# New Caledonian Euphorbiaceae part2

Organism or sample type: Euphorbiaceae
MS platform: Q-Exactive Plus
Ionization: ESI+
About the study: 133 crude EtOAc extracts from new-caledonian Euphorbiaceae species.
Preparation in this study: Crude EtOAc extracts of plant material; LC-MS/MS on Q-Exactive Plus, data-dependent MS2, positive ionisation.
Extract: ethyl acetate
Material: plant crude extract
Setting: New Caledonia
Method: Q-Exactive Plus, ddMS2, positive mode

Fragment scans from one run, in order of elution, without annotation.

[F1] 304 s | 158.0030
mz,intensity
55.935,9
74.938,10
76.933,5
78.998,17
97.008,29
102.092,4
106.992,90
115.964,28
117.960,14
125.003,100
128.951,10
133.975,5
135.945,5

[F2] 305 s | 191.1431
mz,intensity
67.055,22
71.050,20
105.070,24
105.963,29
107.086,100
109.101,83
121.101,25
131.086,46
133.101,46
147.117,30
149.132,22
163.028,19
173.132,41
191.143,65

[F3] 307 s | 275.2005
mz,intensity
67.055,25
81.070,44
91.055,30
93.070,38
95.086,34
105.070,57
107.086,37
119.086,54
131.086,32
133.101,58
145.101,26
147.117,53
159.117,27
275.200,100

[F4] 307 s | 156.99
mz,intensity
74.938,32
78.998,9
92.948,10
97.008,18
106.992,49
115.964,100
125.003,54
133.975,18

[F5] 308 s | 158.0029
mz,intensity
55.935,8
74.938,12
76.933,5
78.998,17
97.008,32
102.092,4
106.992,88
115.964,30
117.960,15
125.003,100
128.951,10
133.975,5
135.945,5

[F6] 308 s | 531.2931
mz,intensity
311.110,100
312.113,9

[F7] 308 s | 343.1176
mz,intensity
240.232,15
328.094,100
329.097,10
343.117,50

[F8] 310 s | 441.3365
mz,intensity
64.063,21
64.066,37
69.070,19
81.070,67
83.086,9
95.086,91
109.101,44
121.102,18
123.117,41
135.116,8
137.132,100
147.117,13
199.148,14
215.143,19

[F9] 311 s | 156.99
mz,intensity
74.938,31
78.998,9
92.948,9
97.008,16
106.992,45
115.964,100
125.003,49
133.975,17

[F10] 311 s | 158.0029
mz,intensity
55.935,8
74.938,13
76.934,6
78.998,16
92.949,4
97.008,31
102.092,4
106.992,89
115.964,34
117.960,17
125.003,100
128.951,10
133.975,6
135.945,5

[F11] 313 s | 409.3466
mz,intensity
69.070,38
81.070,83
95.086,100
107.086,30
109.101,49
121.101,31
123.117,38
133.101,23
135.117,27
137.132,100
149.133,23
161.132,21
187.148,27
409.346,26

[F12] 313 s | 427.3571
mz,intensity
69.070,29
81.070,80
95.086,100
97.065,33
107.086,38
109.101,54
119.086,23
121.101,46
123.117,35
133.101,22
135.117,43
137.133,70
149.133,34
161.132,29

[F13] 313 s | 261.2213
mz,intensity
67.055,46
79.055,52
81.070,69
93.070,100
95.086,62
107.086,88
109.101,37
121.101,89
135.117,74
145.101,28
149.132,66
163.148,54
243.211,57
261.221,67

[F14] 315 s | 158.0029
mz,intensity
55.935,8
74.938,14
76.933,5
78.998,17
92.948,4
97.008,31
102.092,4
106.992,90
115.964,36
117.960,17
125.003,100
128.951,9
133.975,6
135.945,4

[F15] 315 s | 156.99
mz,intensity
74.938,32
78.997,7
92.948,10
97.008,14
106.992,39
115.964,100
125.003,43
133.975,18

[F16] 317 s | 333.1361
mz,intensity
131.000,32
140.985,28
143.000,21
155.000,26
169.016,29
174.990,71
177.020,28
183.031,21
185.011,43
189.006,100
199.026,31
201.006,23
203.021,27
315.163,87

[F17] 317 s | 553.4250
mz,intensity
67.055,56
81.070,81
93.070,52
95.086,100
107.086,50
109.101,52
119.086,64
133.101,45
145.101,59
157.101,54
159.117,50
171.117,44
173.133,46
185.133,44

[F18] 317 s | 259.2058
mz,intensity
105.070,52
117.070,35
119.086,46
131.086,49
133.101,65
143.086,33
145.101,48
147.117,51
159.117,100
171.117,36
173.132,65
185.133,36
199.148,28
259.206,44

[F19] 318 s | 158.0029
mz,intensity
55.935,8
74.938,15
76.934,7
78.998,17
92.949,5
97.008,32
102.092,5
106.992,88
115.964,41
117.960,20
125.003,100
128.951,9
133.975,8
135.945,4

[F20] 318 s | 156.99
mz,intensity
74.938,31
78.998,7
92.949,10
97.008,13
106.992,37
115.964,100
125.003,40
133.975,17

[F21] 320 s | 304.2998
mz,intensity
58.066,32
91.055,100
212.237,58
304.300,64

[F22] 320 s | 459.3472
mz,intensity
95.086,44
107.086,25
109.102,27
121.101,36
133.101,22
135.117,46
149.133,27
161.132,22
165.091,22
165.128,24
189.163,22
191.179,100
423.326,68
459.348,72

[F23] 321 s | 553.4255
mz,intensity
67.055,52
69.070,43
81.070,85
95.086,100
107.086,49
109.101,55
119.086,74
131.086,49
145.101,62
157.101,55
159.117,61
171.117,58
173.133,44
185.132,47

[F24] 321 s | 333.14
mz,intensity
131.000,42
140.985,26
143.000,25
155.000,27
169.016,39
170.995,26
174.990,78
177.021,27
185.011,59
189.006,100
199.026,36
201.006,25
203.021,42
315.163,90

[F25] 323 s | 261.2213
mz,intensity
81.070,62
93.070,76
95.086,53
107.086,54
119.086,46
121.101,60
133.102,49
135.117,57
147.117,82
161.132,57
187.148,46
203.179,100
243.210,55
261.220,45

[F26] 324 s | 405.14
mz,intensity
115.964,100
128.000,5
131.000,4
133.975,21
140.000,5
143.000,9
145.016,18
155.036,12
155.995,12
173.047,6
211.098,5
213.932,10

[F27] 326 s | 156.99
mz,intensity
74.938,32
78.998,6
92.948,11
97.008,10
106.992,33
115.964,100
125.003,37
133.975,16

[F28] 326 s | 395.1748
mz,intensity
64.884,5
98.097,100
182.154,16
311.117,59
312.119,4

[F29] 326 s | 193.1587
mz,intensity
81.070,27
85.065,18
93.070,33
95.086,20
99.081,18
107.086,42
109.065,32
109.101,30
119.086,32
133.101,30
135.117,100
137.096,22
175.148,51
193.158,64

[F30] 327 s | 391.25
mz,intensity
57.070,11
71.086,15
149.023,100
391.246,19

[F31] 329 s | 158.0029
mz,intensity
55.935,7
74.938,18
76.933,8
78.997,17
92.948,6
97.008,31
102.092,5
106.992,89
115.964,44
117.960,21
125.003,100
128.951,8
133.975,9

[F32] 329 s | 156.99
mz,intensity
74.938,31
78.997,6
92.948,10
97.008,12
106.992,33
115.964,100
125.003,36
133.975,18

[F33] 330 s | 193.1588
mz,intensity
69.070,33
93.070,37
95.050,32
95.086,30
107.086,59
109.065,98
109.101,27
119.086,47
123.117,31
133.101,47
135.117,93
137.096,32
175.148,83
193.159,100

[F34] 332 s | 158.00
mz,intensity
55.935,6
74.938,20
76.933,9
78.998,16
92.948,6
97.008,31
102.092,5
106.992,86
115.964,51
117.960,24
125.003,100
128.951,7
133.975,9
135.970,4

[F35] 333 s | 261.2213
mz,intensity
63.989,60
69.070,40
81.070,64
93.070,38
95.086,67
107.086,61
121.101,85
135.117,70
147.117,83
161.132,47
173.133,36
187.148,50
203.179,100
243.211,36

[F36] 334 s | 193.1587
mz,intensity
69.070,25
71.050,18
93.070,22
95.049,29
95.086,22
107.086,38
109.065,100
119.086,29
123.117,26
133.101,31
135.117,52
137.096,22
175.148,56
193.159,67

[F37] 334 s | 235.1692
mz,intensity
57.071,39
81.070,2
107.086,2
179.106,46
180.110,4
235.169,100

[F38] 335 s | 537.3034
mz,intensity
63.909,13
63.913,5
73.943,1
146.824,1
185.043,2
203.053,7
218.914,1
259.078,7
269.011,1
295.734,1
301.202,3
340.052,1
360.987,1
537.303,100

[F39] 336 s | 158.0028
mz,intensity
55.935,6
74.938,20
76.933,9
78.997,18
92.948,6
97.008,32
102.092,6
106.992,91
115.964,48
117.960,25
125.003,100
128.951,8
133.975,8
135.970,4

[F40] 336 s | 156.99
mz,intensity
74.938,31
78.997,5
92.948,10
97.008,10
106.992,27
115.964,100
125.003,30
133.975,19

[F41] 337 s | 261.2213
mz,intensity
81.070,51
93.070,72
95.086,90
107.086,90
109.101,94
121.101,100
133.101,52
135.117,86
147.117,88
149.132,52
173.132,51
187.148,63
203.179,76
243.210,84

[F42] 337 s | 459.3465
mz,intensity
81.070,22
95.086,39
107.086,31
109.102,28
121.101,38
133.101,21
135.117,49
147.117,24
149.132,23
165.091,20
173.132,21
191.179,100
423.326,63
459.346,52

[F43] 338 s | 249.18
mz,intensity
57.071,30
64.945,11
137.060,14
193.122,100
194.126,7
226.929,11

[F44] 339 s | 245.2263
mz,intensity
69.070,30
81.070,48
93.070,44
95.086,60
107.086,42
109.102,31
119.085,39
121.101,61
133.101,58
147.117,39
161.132,82
163.148,40
175.148,55
245.226,100

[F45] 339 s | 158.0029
mz,intensity
55.935,6
74.938,22
76.934,10
78.998,17
92.948,7
97.008,31
102.092,7
106.992,87
115.964,56
117.960,27
125.003,100
128.951,7
133.975,10
135.970,4

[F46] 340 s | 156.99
mz,intensity
74.938,31
78.998,5
92.948,10
97.008,9
106.992,25
115.964,100
125.003,28
133.975,18

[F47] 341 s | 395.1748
mz,intensity
98.097,100
182.154,19
311.117,54

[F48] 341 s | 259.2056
mz,intensity
81.070,29
95.086,30
105.070,38
107.086,24
119.086,30
131.086,23
133.101,37
145.101,40
147.117,36
159.117,48
173.133,41
201.164,100
241.195,24
259.206,44

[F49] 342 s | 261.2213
mz,intensity
67.055,41
79.055,50
81.070,82
93.070,97
95.086,81
107.086,90
121.101,100
135.117,84
147.117,45
149.132,61
161.132,40
163.148,42
243.211,62
261.221,68

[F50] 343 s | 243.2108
mz,intensity
81.070,20
95.086,20
109.101,18
119.086,17
121.101,24
131.086,25
133.101,26
145.101,28
147.117,29
159.117,24
161.133,41
173.133,38
187.148,25
243.211,100

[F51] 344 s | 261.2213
mz,intensity
67.055,55
79.055,60
81.070,81
93.070,100
95.086,72
107.086,88
109.102,34
121.101,85
135.117,73
147.117,30
149.133,60
163.148,46
243.211,48
261.221,50

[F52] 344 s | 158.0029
mz,intensity
55.935,7
74.938,23
76.934,10
78.998,16
92.949,7
97.008,32
102.092,8
106.992,98
115.964,62
117.960,28
125.003,100
128.951,7
133.975,9
135.970,5

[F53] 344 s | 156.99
mz,intensity
74.938,32
78.998,4
92.949,10
97.008,9
106.992,24
115.964,100
125.003,28
133.975,18

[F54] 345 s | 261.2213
mz,intensity
67.055,47
79.055,58
81.070,80
93.070,100
95.086,77
107.086,92
109.101,43
121.101,90
135.117,77
149.132,59
161.132,46
163.148,46
243.211,69
261.221,59

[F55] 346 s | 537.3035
mz,intensity
83.911,3
136.988,3
184.990,3
185.042,4
292.052,3
301.201,3
478.316,3
510.928,3
537.303,100

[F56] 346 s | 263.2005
mz,intensity
67.055,9
81.070,16
93.070,11
95.086,90
107.086,29
109.101,9
121.101,26
123.080,100
135.117,10
137.096,25
187.148,12
202.896,11
220.906,12
244.205,10

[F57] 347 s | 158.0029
mz,intensity
55.935,6
74.938,27
76.933,11
78.998,17
92.948,10
97.008,32
102.092,6
106.992,88
115.964,75
117.960,34
125.003,100
128.951,7
133.975,13
135.970,6

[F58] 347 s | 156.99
mz,intensity
74.938,31
78.997,4
92.948,9
97.008,8
106.992,23
115.964,100
125.003,27
133.975,18

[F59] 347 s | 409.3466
mz,intensity
81.070,35
95.086,73
107.086,58
109.101,44
121.101,54
133.101,30
147.117,30
149.132,63
163.148,46
175.148,40
177.164,83
189.164,33
203.179,100
205.159,58

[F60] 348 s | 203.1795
mz,intensity
69.071,15
81.070,26
84.960,22
95.086,52
105.070,54
107.086,25
109.101,40
119.086,38
121.101,24
133.101,80
147.117,99
161.132,33
175.148,14
203.179,100

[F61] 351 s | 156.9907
mz,intensity
74.938,32
92.948,10
97.008,7
106.992,19
115.964,100
125.003,23
133.975,17

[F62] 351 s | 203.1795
mz,intensity
69.071,12
81.070,21
84.960,22
93.070,10
95.086,53
105.070,31
107.086,29
109.101,34
119.086,32
121.101,26
133.101,34
147.117,82
161.132,24
203.179,100

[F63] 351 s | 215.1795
mz,intensity
81.070,10
95.086,9
105.070,9
107.086,12
119.086,12
121.101,9
131.085,13
133.101,10
141.001,7
145.101,25
159.117,36
173.132,21
187.148,9
215.179,100

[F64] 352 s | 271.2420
mz,intensity
95.086,46
109.101,37
119.086,28
121.101,24
133.101,23
145.101,23
147.117,29
159.117,33
161.132,33
173.132,27
175.148,32
201.164,38
215.179,33
271.242,100

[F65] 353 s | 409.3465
mz,intensity
81.070,26
95.086,77
107.086,100
109.101,51
121.101,47
133.101,27
135.117,27
149.132,32
175.148,37
177.164,79
187.148,28
189.164,25
203.179,31
205.159,82

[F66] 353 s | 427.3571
mz,intensity
81.070,48
95.086,100
107.086,45
109.101,54
119.086,30
121.101,43
123.117,31
135.117,33
137.132,34
147.117,29
149.132,30
161.133,30
175.148,42
203.179,32

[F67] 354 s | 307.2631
mz,intensity
69.034,27
69.070,100
81.070,31
83.086,26
95.086,40
109.101,48
111.117,42
119.086,24
123.117,23
137.096,52
149.132,26
161.132,45
179.143,39
307.263,38

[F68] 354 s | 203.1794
mz,intensity
69.070,10
81.070,25
84.960,36
95.086,47
105.070,33
107.086,27
109.101,37
119.086,29
121.101,18
123.117,8
133.101,51
147.117,74
161.132,26
203.179,100

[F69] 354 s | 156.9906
mz,intensity
74.938,30
92.948,10
97.008,6
106.992,18
115.964,100
125.003,19
133.975,18

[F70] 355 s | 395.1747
mz,intensity
98.097,100
182.153,16
311.117,53

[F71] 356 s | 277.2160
mz,intensity
67.055,76
69.070,61
79.055,70
81.034,73
81.070,80
93.070,100
95.049,56
95.086,51
105.070,35
107.086,73
109.101,38
121.101,43
133.101,36
277.215,48

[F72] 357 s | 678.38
mz,intensity
347.094,5
515.319,100
516.322,44
678.374,60

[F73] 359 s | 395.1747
mz,intensity
64.027,9
98.097,100
182.154,14
311.117,51

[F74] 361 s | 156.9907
mz,intensity
74.938,31
92.948,10
97.008,6
106.992,18
115.964,100
125.003,20
133.975,18

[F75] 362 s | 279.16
mz,intensity
57.071,24
67.055,11
69.071,4
81.070,17
93.070,8
95.086,16
99.044,5
107.086,5
109.101,7
121.101,6
135.117,4
149.023,100
150.026,4

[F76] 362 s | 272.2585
mz,intensity
57.071,16
62.061,100
69.070,6
71.086,12
81.070,7
85.102,6
95.086,9
104.071,4
109.102,7
163.148,6
254.247,6
255.232,11
272.258,6

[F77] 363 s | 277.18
mz,intensity
67.055,13
69.070,11
79.055,16
81.070,23
93.070,33
95.086,13
107.086,21
109.101,10
111.044,11
121.101,14
133.101,8
135.117,17
137.060,100
147.117,8

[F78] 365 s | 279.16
mz,intensity
57.071,13
67.055,20
69.070,7
81.070,31
83.086,6
93.070,8
95.086,28
107.086,6
109.101,15
121.101,6
123.117,8
135.117,5
149.023,100
150.027,5

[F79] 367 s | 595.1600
mz,intensity
52.059,1
74.976,1
132.875,1
135.044,15
224.032,1
231.974,1
297.075,1
445.091,1
448.082,1
463.101,11
549.116,2
580.137,9
595.160,100

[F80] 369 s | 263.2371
mz,intensity
57.071,17
67.055,63
69.071,20
81.070,100
83.086,19
93.070,18
95.086,95
107.086,18
109.101,59
121.101,22
123.117,25
133.101,22
245.226,24
263.237,23

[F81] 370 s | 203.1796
mz,intensity
81.070,28
84.960,10
93.070,13
95.086,48
105.070,24
107.086,29
109.101,34
119.086,22
121.101,18
133.101,31
147.117,61
161.132,21
175.148,10
203.179,100

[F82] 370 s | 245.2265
mz,intensity
67.055,37
81.070,53
93.070,53
95.086,66
107.086,47
119.086,46
121.101,64
133.101,78
135.117,34
147.117,61
161.133,91
163.148,44
175.148,54
245.226,100

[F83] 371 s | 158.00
mz,intensity
55.935,5
74.938,39
76.934,17
78.998,13
92.949,13
97.008,24
102.092,10
106.992,69
115.964,100
117.960,48
125.003,75
128.951,6
133.975,18
135.970,9

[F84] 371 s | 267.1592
mz,intensity
57.071,10
81.070,8
151.075,10
161.133,11
171.117,44
175.112,20
189.127,71
202.099,19
207.138,30
217.122,91
218.127,10
221.154,15
249.148,100
267.158,27

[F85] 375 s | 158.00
mz,intensity
74.938,40
76.933,16
78.997,11
92.948,13
94.944,6
97.008,19
102.092,9
106.992,58
115.964,100
117.960,46
125.003,64
128.951,5
133.975,18
135.970,8

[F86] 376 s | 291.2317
mz,intensity
67.055,21
69.070,18
79.055,41
81.070,45
93.070,100
95.086,35
107.086,59
109.101,19
119.085,30
121.101,60
133.101,23
135.117,64
147.117,18
149.132,41

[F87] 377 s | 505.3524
mz,intensity
55.055,44
67.055,70
69.070,25
79.055,24
81.070,68
83.086,45
93.070,64
95.086,50
97.101,99
107.086,56
109.101,43
121.101,31
125.096,100
135.117,25

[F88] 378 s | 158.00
mz,intensity
74.938,36
76.933,16
78.997,10
92.948,12
94.944,5
97.008,18
102.092,11
106.992,54
115.964,100
117.960,48
125.003,63
128.951,5
133.975,18
135.970,8

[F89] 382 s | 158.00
mz,intensity
74.938,39
76.934,16
78.997,9
92.948,11
94.944,5
97.008,20
102.092,12
106.992,52
115.964,100
117.960,49
125.003,56
128.951,5
133.975,18
135.970,9

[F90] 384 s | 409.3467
mz,intensity
69.070,37
81.070,77
95.086,100
107.086,59
109.102,58
119.085,42
121.101,57
135.117,53
137.133,37
147.117,39
149.132,39
187.148,54
189.164,42
409.342,42

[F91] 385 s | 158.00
mz,intensity
74.938,39
76.933,16
78.998,9
92.948,13
94.944,5
97.008,13
102.092,10
106.992,42
115.964,100
117.960,47
125.003,45
128.951,4
133.975,18
135.970,8
